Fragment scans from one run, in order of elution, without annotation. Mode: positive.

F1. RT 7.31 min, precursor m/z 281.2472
93.070 8
106.087 7
121.036 14
124.072 9
133.101 9
137.096 8
149.025 100
150.025 13
155.105 7
161.127 8
165.125 9
167.144 7
181.112 7
184.091 9
185.128 14
191.143 7
204.099 7
211.180 9
219.146 7
224.123 7
226.124 9
238.111 7

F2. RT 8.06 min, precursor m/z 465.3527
94.075 13
103.036 11
117.958 10
169.015 9
171.136 8
174.990 8
184.892 10
188.085 8
203.027 7
241.119 10
245.111 9
247.217 9
253.102 10
308.095 8
334.249 10
352.798 11
353.232 12
379.170 9
403.229 8
419.244 7
421.833 8
465.354 100

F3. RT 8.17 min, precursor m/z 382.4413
97.044 8
113.966 8
125.004 9
143.966 9
145.063 8
151.987 9
162.909 7
163.149 10
173.078 10
177.127 8
184.071 8
186.122 9
187.007 8
212.238 10
214.254 11
219.861 8
255.140 8
279.261 8
281.771 9
319.799 9
330.831 9
382.440 100

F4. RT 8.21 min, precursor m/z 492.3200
153.074 11
154.939 9
163.111 9
189.131 8
220.020 8
239.080 10
243.226 8
251.049 32
252.047 13
270.056 10
306.838 9
307.109 38
307.168 9
308.114 21
324.064 8
348.940 8
363.171 100
364.175 9
367.117 9
419.236 24
419.293 8
420.237 8

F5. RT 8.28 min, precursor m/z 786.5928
52.069 3
86.098 5
101.097 3
102.066 3
104.113 4
109.102 4
122.105 3
123.115 3
124.125 3
124.997 6
146.980 3
184.074 100
199.207 4
201.055 4
240.084 4
267.284 3
354.293 5
504.154 4
603.534 11
604.537 6
605.557 6
691.682 4

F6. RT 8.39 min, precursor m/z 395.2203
116.971 19
131.001 25
145.013 22
148.960 17
156.981 26
160.990 15
167.037 19
170.997 47
173.015 25
174.990 100
177.002 29
184.986 20
185.010 24
189.008 56
191.005 25
203.019 22
215.033 19
227.065 17
313.165 20
349.186 16
349.233 16
367.200 17

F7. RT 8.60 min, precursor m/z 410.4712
95.084 7
140.835 8
155.042 8
164.903 7
171.104 9
173.011 7
183.023 8
184.071 7
186.222 7
195.074 7
199.028 7
213.012 8
214.252 15
215.179 7
215.255 7
217.029 8
242.283 12
270.334 7
276.213 8
324.158 8
350.208 7
410.472 100

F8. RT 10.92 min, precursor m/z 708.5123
216.924 3
439.204 16
440.205 4
465.247 3
473.153 4
481.286 3
495.265 89
495.333 5
496.270 24
497.278 4
551.328 100
552.333 34
553.330 9
607.391 97
608.396 36
609.397 13
609.482 3
610.394 4
663.454 75
663.545 3
664.456 41
665.453 11

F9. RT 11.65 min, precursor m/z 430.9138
90.977 36
101.055 11
107.965 11
129.984 11
132.993 10
135.083 13
147.116 11
158.963 27
174.996 17
205.140 10
219.140 12
226.949 18
257.110 11
261.891 10
299.074 10
365.105 100
383.212 11
384.197 12
387.180 12
387.285 11
429.288 13
429.320 20

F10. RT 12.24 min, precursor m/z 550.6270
107.963 11
116.111 10
162.994 11
228.207 8
263.163 10
269.114 9
283.172 9
296.327 9
297.162 10
299.349 9
315.197 12
329.221 9
357.166 9
360.880 9
365.118 9
378.232 12
446.267 10
476.289 9
480.197 8
505.106 11
543.670 9
550.629 100

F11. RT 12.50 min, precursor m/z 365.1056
90.976 10
95.083 8
100.114 10
102.125 13
151.096 8
158.961 9
163.002 10
181.094 13
182.093 14
185.134 8
191.184 9
229.106 8
237.106 13
239.093 11
277.129 9
293.136 12
307.151 11
309.133 8
347.087 11
347.357 9
363.166 12
365.104 100

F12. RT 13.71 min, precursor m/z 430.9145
90.977 11
149.998 10
156.982 11
158.088 11
158.967 46
226.949 13
241.141 12
243.071 11
263.085 11
297.127 12
305.081 13
317.177 12
347.097 14
365.106 100
366.110 12
383.133 10
383.265 12
387.319 14
428.333 12
429.233 20
429.282 16
429.358 11

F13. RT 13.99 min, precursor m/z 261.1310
121.063 17
122.062 13
123.066 7
131.056 8
133.064 19
133.097 9
135.082 7
136.113 8
144.086 7
147.081 11
149.065 8
155.093 7
161.097 14
164.069 8
179.071 7
179.104 11
180.107 7
189.093 14
220.166 8
245.151 11
259.119 9
261.130 100

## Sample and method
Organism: Homo sapiens
Mass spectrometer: maXis
Run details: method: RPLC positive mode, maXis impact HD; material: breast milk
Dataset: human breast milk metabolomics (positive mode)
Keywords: breast milk, prenatal, drugs
MassIVE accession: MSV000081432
